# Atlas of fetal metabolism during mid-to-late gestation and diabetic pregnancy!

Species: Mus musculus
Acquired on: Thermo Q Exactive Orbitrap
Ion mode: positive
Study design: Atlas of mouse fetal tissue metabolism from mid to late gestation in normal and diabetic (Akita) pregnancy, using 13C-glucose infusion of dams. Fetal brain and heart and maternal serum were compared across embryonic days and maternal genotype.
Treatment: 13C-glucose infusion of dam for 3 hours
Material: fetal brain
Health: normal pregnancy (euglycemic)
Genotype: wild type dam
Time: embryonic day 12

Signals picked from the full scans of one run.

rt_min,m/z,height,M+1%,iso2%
5.72,185.1639,1.2e5,-,-
5.72,166.0715,9.6e4,-,-
5.72,174.0377,7.1e4,-,-
5.72,244.1275,6.9e4,-,-
5.72,208.0805,5.6e4,-,-
5.72,203.1015,4.5e4,-,-
5.72,171.0888,3.9e4,-,-
5.72,130.1016,3.3e4,-,-
5.72,208.1897,1.4e4,-,-
5.77,786.1590,5.6e4,31,-
5.77,350.1533,4.4e4,-,-
5.77,245.1480,4.2e4,-,-
5.77,316.1136,4.0e4,-,-
5.77,381.1773,3.2e4,-,-
5.77,193.1326,2.8e4,-,-
5.77,192.1221,2.6e4,-,-
5.77,284.1334,2.5e4,-,-
5.77,173.0800,2.2e4,-,-
5.77,448.0827,1.6e4,-,-
5.82,203.1379,1.2e5,-,-
5.82,267.1183,1.2e5,-,-
5.82,136.0209,5.8e4,-,-
5.82,111.0551,5.6e4,-,-
5.82,90.0551,3.0e4,-,-
5.82,256.0468,2.7e4,-,-
5.88,116.0807,2.3e5,-,-
5.88,115.0501,1.5e5,-,-
5.88,354.2001,1.5e5,21,-
5.88,397.3400,8.1e4,-,-
5.88,112.0867,7.0e4,-,-
5.88,235.0791,6.7e4,-,-
5.88,294.0597,4.5e4,-,-
5.88,445.1619,4.5e4,-,-
5.88,731.2344,4.0e4,-,-
5.93,248.1225,1.7e5,-,-
5.93,387.1406,1.5e5,22,-
5.93,117.0689,1.5e5,-,-
5.93,286.1742,1.3e5,-,-
5.93,117.0580,9.8e4,-,-
5.93,498.2778,7.8e4,-,-
5.93,219.1326,6.9e4,-,-
5.93,147.0433,6.3e4,-,-
5.93,549.2183,5.6e4,-,-
5.93,284.0970,5.4e4,-,-
5.93,211.1042,4.4e4,-,-
5.93,254.0679,4.0e4,-,-
5.93,371.1200,2.9e4,-,-
5.93,207.1229,2.4e4,-,-
5.93,190.0489,2.3e4,-,-
5.93,70.0719,1.5e4,-,-
5.98,120.0836,2.2e5,-,-
5.98,309.1457,1.0e5,-,-
5.98,160.0336,9.9e4,-,-
5.98,254.1221,9.8e4,-,-
5.98,452.3191,9.6e4,-,-
5.98,154.0257,8.4e4,-,-
5.98,157.0964,8.3e4,-,-
5.98,226.0437,7.6e4,-,-
5.98,253.1144,7.5e4,-,-
5.98,279.0992,7.0e4,-,-
5.98,409.1221,6.7e4,-,-
5.98,176.0908,6.6e4,-,-
5.98,204.0620,5.6e4,-,-
5.98,297.1426,5.4e4,-,-
5.98,119.0486,5.3e4,-,-
5.98,152.0699,4.4e4,-,-
5.98,123.0438,4.4e4,-,-
5.98,212.1782,4.2e4,-,-
5.98,306.0791,3.9e4,-,-
5.98,231.1704,3.4e4,-,-
5.98,428.2365,3.1e4,-,-
5.98,166.0967,2.9e4,-,-
5.98,174.1479,2.8e4,-,-
5.98,230.1205,2.1e4,-,-
6.04,116.0805,2.2e5,-,-
6.04,229.1534,6.7e4,-,-
6.04,371.1102,6.4e4,-,-
6.04,313.1503,5.2e4,-,-
6.04,158.0916,4.8e4,-,-
6.04,316.0417,3.1e4,-,-
6.09,188.0342,2.3e5,-,-
6.09,123.0399,5.2e4,-,-
6.09,225.0857,4.8e4,-,-
6.09,182.1071,3.2e4,-,-
6.09,70.0636,2.9e4,-,-
6.09,440.2025,2.8e4,-,-
6.14,122.0948,8.4e4,-,-
6.14,204.0082,5.3e4,-,-
6.14,420.3162,3.6e4,-,-
6.19,160.1242,1.9e5,-,-
6.19,160.1444,1.6e5,-,-
6.19,160.1860,1.6e5,-,-
6.19,247.1275,9.0e4,-,-
6.19,201.1222,6.8e4,-,-
6.19,122.1164,4.9e4,-,-
6.19,122.0897,4.4e4,-,-
6.19,369.2103,3.4e4,-,-
6.25,160.1047,1.3e5,-,-
6.25,160.1590,8.6e4,-,-
6.25,213.0624,8.3e4,-,-
6.25,364.1148,8.0e4,-,-
6.25,154.0436,4.9e4,-,-
6.25,130.1585,4.3e4,-,-
6.30,122.0660,1.1e5,-,-
6.30,407.1085,1.1e5,-,-
6.30,167.1533,9.8e4,-,-
6.30,102.0911,6.7e4,-,-
6.30,200.0575,4.9e4,-,-
6.30,163.1698,4.8e4,-,-
6.30,139.0172,4.8e4,-,-
6.30,83.0605,3.4e4,-,-
6.35,161.1295,1.8e5,-,-
6.35,162.2774,1.2e5,-,-
6.35,199.0357,1.1e5,-,-
6.35,181.0071,1.1e5,-,-
6.35,160.1612,9.7e4,-,-
6.35,162.0743,8.7e4,-,-
6.35,388.1366,4.9e4,-,-
6.35,91.2859,4.7e4,-,-
6.35,165.1125,3.9e4,-,-
6.35,390.1429,3.3e4,-,-
6.35,360.2111,3.2e4,-,-
6.35,304.2465,3.0e4,-,-
6.40,160.1462,1.6e5,-,-
6.40,160.1181,1.5e5,-,-
6.40,269.0381,1.2e5,-,-
6.40,183.0424,9.5e4,-,-
6.40,187.1255,6.9e4,-,-
6.40,238.0908,6.2e4,-,-
6.40,213.0148,6.0e4,-,-
6.40,563.5474,4.7e4,-,-
6.40,228.1218,3.5e4,-,-
6.40,112.0755,3.0e4,-,-
6.46,160.1129,2.1e5,-,-
6.46,162.0545,1.9e5,-,-
6.46,152.0466,1.1e5,-,-
6.46,144.1010,9.4e4,-,-
6.46,150.0575,7.6e4,-,-
6.46,260.0726,7.6e4,-,-
6.46,262.1271,7.3e4,-,-
6.46,284.2931,5.6e4,-,-
6.46,212.1148,5.4e4,-,-
6.46,342.2002,5.3e4,-,-
6.46,236.1488,5.2e4,-,-
6.46,158.1170,5.1e4,-,-
6.46,274.1017,4.6e4,-,-
6.46,256.2620,4.1e4,-,-
6.46,212.0716,4.1e4,-,-
6.46,173.0912,3.7e4,-,-
6.46,235.1165,3.2e4,-,-
6.46,100.1119,1.9e4,-,-
6.51,203.0733,2.3e5,-,-
6.51,344.0866,2.0e5,15,-
6.51,204.0767,1.8e5,24,-
6.51,180.0858,1.5e5,-,-
6.51,220.0803,1.1e5,-,-
6.51,228.0524,1.1e5,-,-
6.51,259.0912,6.6e4,-,-
6.51,252.1428,6.3e4,-,-
6.51,224.0517,4.3e4,-,-
6.51,276.1538,2.8e4,-,-
6.51,391.2818,2.6e4,-,-
6.51,155.1059,2.1e4,-,-
6.56,168.0757,2.1e5,-,-
6.56,715.0598,2.1e5,-,-
6.56,711.0658,2.0e5,-,-
6.56,709.0685,8.5e4,-,-
6.56,70.0656,8.2e4,-,-
6.56,203.0515,5.8e4,-,-
6.56,248.1113,4.5e4,-,-
6.56,225.0704,4.2e4,-,-
6.56,330.1277,3.9e4,-,-
6.56,204.0856,3.3e4,-,-
6.56,90.0915,3.3e4,-,-
6.56,117.0680,3.1e4,-,-
6.56,289.0471,2.8e4,-,-
6.56,142.0856,2.7e4,-,-
6.56,241.1280,2.4e4,-,-
6.56,118.0997,2.0e4,-,-
6.56,104.0822,1.9e4,-,-
6.56,297.2883,1.7e4,-,-
6.56,758.5641,1.7e4,-,-
6.62,349.1155,2.2e5,-,-
6.62,286.1128,3.5e4,-,-
6.62,100.0756,3.5e4,-,-
6.62,261.0737,3.4e4,-,-
6.62,200.1119,3.3e4,-,-
6.62,190.0812,2.7e4,-,-
6.62,487.2103,2.6e4,-,-
6.62,189.1125,2.3e4,-,-
6.62,116.0760,2.3e4,-,-
6.62,654.3277,2.0e4,-,-
6.62,171.1369,1.7e4,-,-
6.62,169.1326,1.6e4,-,-
6.67,266.0289,1.6e5,-,-
6.67,204.0969,1.5e5,16,-
6.67,252.1063,1.3e5,-,-
6.67,384.1477,9.4e4,-,-
6.67,282.1167,8.5e4,25,-
6.67,212.1306,8.5e4,-,-
6.67,288.0107,6.6e4,-,-
6.67,332.0733,5.4e4,-,-
6.67,255.1163,5.0e4,-,-
6.67,253.1098,4.8e4,-,-
6.67,499.0975,4.0e4,-,-
6.67,212.0773,3.9e4,-,-
6.67,477.1158,3.7e4,-,-
6.67,135.0661,3.2e4,-,-
6.67,254.1133,3.1e4,-,-
6.67,574.0912,3.0e4,-,-
6.67,401.1740,2.7e4,-,-
6.67,360.1380,2.4e4,-,-
6.67,168.1221,2.0e4,-,-
6.67,207.1070,1.9e4,-,-
6.67,288.1367,1.7e4,-,-
6.67,220.0628,1.7e4,-,-
6.72,212.0597,1.9e5,-,-
6.72,212.0855,1.7e5,-,-
6.72,219.0964,1.5e5,26,19
6.72,120.0996,7.6e4,-,-
6.72,310.1113,6.6e4,-,-
6.72,120.0289,6.2e4,-,-
6.72,176.1272,6.0e4,-,-
6.72,274.0894,5.7e4,-,-
6.72,265.1014,4.5e4,-,-
6.72,440.2032,4.0e4,-,-
6.72,292.1010,3.5e4,-,-
6.72,304.0985,2.8e4,-,-
6.72,277.0877,2.6e4,-,-
6.72,226.0366,2.2e4,-,-
6.72,411.1583,2.2e4,-,-
6.72,265.0837,2.2e4,-,-
6.72,761.5829,1.9e4,-,-
6.72,274.1745,1.7e4,-,-
6.72,139.0495,1.4e4,-,-
6.77,216.0467,2.1e5,-,-
6.77,406.1296,1.8e5,-,-
6.77,176.0908,1.4e5,-,-
6.77,363.1045,1.4e5,-,-
6.77,120.0616,1.3e5,-,-
6.77,164.0285,1.2e5,-,-
6.77,120.0831,1.1e5,-,-
6.77,213.0932,1.1e5,-,-
6.77,205.1173,8.4e4,-,-
6.77,193.0937,8.3e4,-,-
6.77,385.0862,8.2e4,-,-
6.77,503.2054,6.8e4,-,-
6.77,313.1225,6.6e4,-,-
6.77,314.0828,4.8e4,-,-
6.77,178.0702,4.1e4,-,-
6.77,209.0678,3.9e4,-,-
6.77,211.0873,3.7e4,-,-
6.77,260.1702,3.7e4,-,-
6.77,382.1982,3.6e4,-,-
6.77,232.0208,3.4e4,-,-
6.77,174.0753,3.4e4,-,-
6.77,422.1035,3.2e4,-,-
6.77,120.0567,3.1e4,-,-
6.77,187.1068,3.1e4,-,-
6.77,155.0419,2.3e4,-,-
6.77,196.0796,2.3e4,-,-
6.77,176.0545,2.3e4,-,-
6.77,502.2730,2.2e4,-,-
6.77,359.1819,2.1e4,-,-
6.77,346.1224,1.9e4,-,-
6.77,221.0411,1.7e4,-,-
6.77,252.0470,1.6e4,-,-
6.77,616.1730,1.6e4,-,-
6.77,198.1114,1.6e4,-,-
6.83,142.0468,2.1e5,-,-
6.83,219.0463,1.3e5,-,-
6.83,358.1950,1.2e5,18,-
6.83,124.0866,1.1e5,-,-
6.83,212.0131,1.1e5,-,-
6.83,312.1146,8.0e4,-,-
6.83,198.0420,7.3e4,-,-
6.83,212.1762,7.3e4,-,-
6.83,231.0963,5.9e4,-,-
6.83,233.0618,4.8e4,-,-
6.83,236.0717,3.4e4,-,-
6.83,234.0959,2.7e4,-,-
6.83,190.0488,2.5e4,-,-
6.83,216.0854,2.2e4,-,-
6.83,487.2765,2.1e4,-,-
6.83,302.1430,2.0e4,-,-
6.83,89.0711,1.3e4,-,-
6.88,212.1268,2.0e5,7,-
6.88,212.1045,1.6e5,-,-
6.88,120.0521,1.2e5,-,-
6.88,401.2120,8.7e4,-,-
6.88,360.1478,8.6e4,-,-
6.88,146.1645,7.0e4,-,-
6.88,266.1216,6.4e4,-,-
6.88,86.0602,5.9e4,-,-
6.88,230.1204,4.8e4,-,-
6.88,245.1118,4.8e4,-,-
6.88,212.1105,4.8e4,-,-
6.88,189.0860,3.6e4,-,-
6.88,316.1601,3.5e4,-,-
6.88,233.1117,3.2e4,-,-
6.88,378.0785,3.1e4,-,-
6.88,308.0890,3.1e4,-,-
6.88,401.3349,2.8e4,-,-
6.88,212.0745,2.8e4,-,-
6.88,239.1222,2.8e4,-,-
6.88,186.1228,2.5e4,-,-
6.88,441.1520,2.3e4,-,-
6.94,108.0109,1.9e5,-,-
6.94,398.0309,1.6e5,-,-
6.94,523.0452,1.2e5,-,-
6.94,212.0632,1.1e5,-,-
6.94,212.1024,9.9e4,-,-
6.94,383.0842,7.0e4,-,-
6.94,212.0537,5.8e4,-,-
6.94,332.0902,5.1e4,-,-
6.94,195.0868,4.9e4,-,-
6.94,164.0659,4.1e4,-,-
6.94,184.0360,2.6e4,-,-
6.94,346.1047,1.7e4,-,-
6.99,495.1066,2.1e5,-,-
6.99,773.0728,1.6e5,-,-
6.99,247.1387,1.4e5,-,-
6.99,93.0639,1.3e5,-,-
6.99,219.1328,9.6e4,-,-
6.99,223.0801,6.9e4,-,-
6.99,198.1227,3.6e4,-,-
6.99,188.1020,3.1e4,-,-
7.04,280.0902,1.8e5,-,-
7.04,343.1513,1.7e5,-,-
7.04,174.0865,1.6e5,-,-
7.04,92.0603,1.2e5,-,-
7.04,224.0754,5.2e4,-,-
7.09,258.1382,2.1e5,-,-
7.09,231.1440,2.0e5,-,-
7.09,258.1438,1.9e5,-,-
7.09,126.0025,1.2e5,-,-
7.09,876.1034,8.4e4,-,-
7.09,469.1956,8.1e4,-,-
7.09,126.0310,7.9e4,-,-
7.09,71.0725,7.6e4,-,-
7.09,440.0581,7.6e4,-,-
7.09,258.4400,7.3e4,-,-
7.15,283.1084,2.2e5,-,-
7.15,104.1069,1.9e5,-,-
7.15,127.0184,1.8e5,-,-
7.15,98.9833,1.3e5,-,-
7.15,86.0957,1.1e5,-,-
7.15,508.1363,1.1e5,-,-
7.15,261.6035,9.7e4,-,-
7.15,751.0896,8.1e4,-,-
7.15,337.1080,4.8e4,-,-
7.20,126.0588,2.2e5,-,-
7.20,715.1240,1.9e5,-,-
7.20,257.0784,1.5e5,-,-
7.20,126.0407,1.3e5,-,-
7.20,126.0150,1.3e5,-,-
7.20,91.2859,9.9e4,-,-
7.20,515.2095,9.3e4,-,-
7.20,395.0711,8.5e4,-,-
7.20,633.1501,7.4e4,-,-
7.20,273.0165,6.8e4,-,-
7.24,468.1060,1.3e5,-,-
7.24,340.0820,7.2e4,-,-
7.29,258.0745,2.3e5,-,-
7.29,106.0860,1.4e5,-,-
7.35,522.1172,1.2e5,-,-
7.35,90.0454,9.6e4,-,-
7.35,249.1543,8.3e4,-,-
7.40,84.0444,2.3e5,-,-
7.40,87.0786,2.3e5,-,-
7.40,789.1258,2.2e5,-,-
7.40,278.1442,1.4e5,-,-
7.40,405.2069,1.2e5,-,-
7.40,361.1631,1.0e5,-,-
7.40,325.1520,9.9e4,-,-
7.40,272.0895,9.7e4,-,-
7.40,485.0681,9.2e4,-,-
7.40,87.0554,7.1e4,-,-
7.40,115.0497,5.7e4,-,-
7.46,123.0550,2.1e5,-,-
7.46,158.1530,1.3e5,-,-
7.46,144.9813,9.4e4,-,-
7.46,914.1393,9.0e4,-,-
7.51,101.0709,1.8e5,-,-
7.51,112.0225,1.4e5,-,-
7.51,149.0226,1.2e5,-,-
7.51,189.1221,1.2e5,-,-
7.51,669.1290,9.9e4,-,-
7.51,73.7897,9.4e4,-,-
7.51,186.1048,8.1e4,-,-
7.51,172.1153,8.0e4,-,-
7.51,542.0655,7.7e4,-,-
7.51,610.0818,7.3e4,-,-
7.56,106.0492,1.9e5,-,-
7.56,111.0302,8.2e4,-,-
7.61,169.0572,1.9e5,-,-
7.61,155.0418,1.4e5,-,-
7.61,219.0964,1.1e5,-,-
7.61,171.0756,1.1e5,-,-
7.61,220.0801,1.1e5,-,-
